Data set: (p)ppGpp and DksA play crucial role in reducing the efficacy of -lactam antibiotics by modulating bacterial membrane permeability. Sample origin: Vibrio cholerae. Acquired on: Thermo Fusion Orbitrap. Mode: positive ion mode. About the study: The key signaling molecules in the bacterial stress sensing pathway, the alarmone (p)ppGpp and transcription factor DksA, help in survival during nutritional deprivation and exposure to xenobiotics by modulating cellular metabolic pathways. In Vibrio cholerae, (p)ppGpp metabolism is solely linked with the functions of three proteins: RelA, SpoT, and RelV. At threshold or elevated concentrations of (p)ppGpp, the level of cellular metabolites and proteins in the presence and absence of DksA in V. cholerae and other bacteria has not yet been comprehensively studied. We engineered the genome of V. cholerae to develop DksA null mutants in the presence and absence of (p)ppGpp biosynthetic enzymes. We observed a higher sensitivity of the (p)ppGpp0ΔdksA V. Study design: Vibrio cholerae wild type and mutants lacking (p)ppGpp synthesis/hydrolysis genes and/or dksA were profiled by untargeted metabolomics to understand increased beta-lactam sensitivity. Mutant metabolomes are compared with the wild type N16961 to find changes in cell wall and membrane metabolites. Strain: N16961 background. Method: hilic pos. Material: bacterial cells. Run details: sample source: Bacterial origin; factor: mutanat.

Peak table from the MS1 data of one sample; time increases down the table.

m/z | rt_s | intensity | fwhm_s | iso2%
612.182 | 1209 | 5.4e3 | 27 | -
628.551 | 1211 | 1.2e4 | 20 | -
538.163 | 1211 | 8.1e3 | 34 | -
458.629 | 1211 | 7.9e3 | 108 | -
366.731 | 1211 | 7.0e3 | 76 | -
360.709 | 1211 | 5.9e3 | 101 | -
312.762 | 1211 | 5.5e3 | 35 | -
221.111 | 1213 | 2.8e4 | 11 | -
758.222 | 1213 | 2.6e4 | 39 | 47
163.123 | 1213 | 1.5e4 | 16 | -
328.735 | 1213 | 6.6e3 | 46 | -
274.827 | 1213 | 5.0e3 | 23 | -
304.300 | 1215 | 1.4e4 | 14 | -
390.660 | 1215 | 7.7e3 | 89 | -
380.707 | 1215 | 6.7e3 | 67 | -
388.720 | 1215 | 6.6e3 | 57 | -
656.582 | 1216 | 9.5e3 | 34 | -
562.627 | 1216 | 6.2e3 | 44 | -
649.481 | 1216 | 6.1e3 | 12 | -
386.694 | 1218 | 8.8e3 | 75 | -
203.081 | 1218 | 7.5e3 | 82 | -
118.094 | 1218 | 6.5e3 | 46 | -
433.242 | 1218 | 5.3e3 | 16 | -
318.725 | 1220 | 2.0e4 | 106 | -
244.264 | 1220 | 9.2e3 | 18 | -
474.603 | 1220 | 8.1e3 | 87 | -
269.814 | 1220 | 7.0e3 | 87 | -
152.888 | 1220 | 6.9e3 | 92 | -
677.511 | 1220 | 6.1e3 | 30 | -
403.111 | 1220 | 5.8e3 | 59 | -
219.174 | 1220 | 5.4e3 | 23 | -
270.829 | 1220 | 5.4e3 | 50 | -
144.138 | 1222 | 1.4e4 | 35 | -
96.928 | 1222 | 1.1e4 | 208 | -
512.577 | 1222 | 6.0e3 | 35 | -
832.241 | 1224 | 1.1e4 | 37 | 51
424.697 | 1224 | 7.6e3 | 67 | -
476.600 | 1224 | 7.3e3 | 55 | -
327.772 | 1224 | 5.1e3 | 50 | -
258.279 | 1225 | 2.7e4 | 11 | -
316.727 | 1225 | 2.1e4 | 90 | -
376.684 | 1225 | 1.4e4 | 114 | -
215.223 | 1225 | 1.3e4 | 117 | -
398.673 | 1225 | 1.3e4 | 99 | -
684.614 | 1225 | 7.3e3 | 34 | -
276.196 | 1225 | 5.4e3 | 44 | -
500.627 | 1225 | 5.4e3 | 44 | -
510.580 | 1225 | 5.3e3 | 71 | -
345.744 | 1227 | 5.3e3 | 36 | -
302.751 | 1229 | 1.8e4 | 122 | -
400.670 | 1229 | 1.5e4 | 99 | -
394.655 | 1229 | 6.6e3 | 28 | -
249.196 | 1231 | 8.8e3 | 9 | -
450.616 | 1231 | 8.1e3 | 66 | -
408.723 | 1231 | 7.0e3 | 67 | -
394.347 | 1231 | 5.4e3 | 50 | -
520.630 | 1231 | 5.2e3 | 20 | -
268.238 | 1232 | 1.3e4 | 14 | -
228.818 | 1232 | 1.2e4 | 105 | -
286.777 | 1232 | 6.8e3 | 90 | -
460.626 | 1232 | 6.7e3 | 92 | -
334.112 | 1234 | 1.9e4 | 11 | -
376.260 | 1234 | 6.1e3 | 11 | -
536.604 | 1234 | 5.2e3 | 41 | -
115.050 | 1236 | 6.6e3 | 156 | -
361.982 | 1236 | 5.7e3 | 16 | -
330.949 | 1236 | 5.2e3 | 43 | -
247.181 | 1238 | 1.6e4 | 20 | -
658.510 | 1238 | 6.2e3 | 55 | -
456.631 | 1238 | 5.4e3 | 64 | -
254.223 | 1240 | 2.9e4 | 16 | -
227.212 | 1240 | 7.1e3 | 20 | -
351.330 | 1240 | 5.2e3 | 30 | -
213.196 | 1241 | 1.6e4 | 14 | -
200.184 | 1241 | 6.6e3 | 83 | -
538.163 | 1241 | 6.1e3 | 20 | -
240.207 | 1243 | 2.6e4 | 18 | -
392.658 | 1243 | 9.7e3 | 105 | -
342.683 | 1245 | 5.9e3 | 18 | -
628.551 | 1245 | 5.2e3 | 11 | -
226.159 | 1247 | 5.7e3 | 67 | -
226.191 | 1250 | 5.1e4 | 27 | -
374.686 | 1250 | 1.2e4 | 96 | -
157.170 | 1250 | 7.0e3 | 48 | -
570.536 | 1250 | 5.2e3 | 35 | -
185.165 | 1256 | 1.8e4 | 32 | -
182.190 | 1256 | 1.3e4 | 18 | -
212.118 | 1257 | 1.0e4 | 27 | -
172.153 | 1257 | 8.3e3 | 204 | -
227.195 | 1257 | 6.8e3 | 23 | -
473.265 | 1259 | 6.8e4 | 16 | -
415.212 | 1259 | 4.8e4 | 18 | -
453.168 | 1259 | 4.1e4 | 18 | -
394.289 | 1259 | 2.0e4 | 18 | -
139.050 | 1261 | 5.3e3 | 9 | -
357.240 | 1263 | 5.1e3 | 12 | -
212.176 | 1264 | 2.4e4 | 43 | -
414.215 | 1264 | 1.1e4 | 16 | -
206.154 | 1264 | 7.8e3 | 30 | -
361.982 | 1266 | 5.7e3 | 44 | -
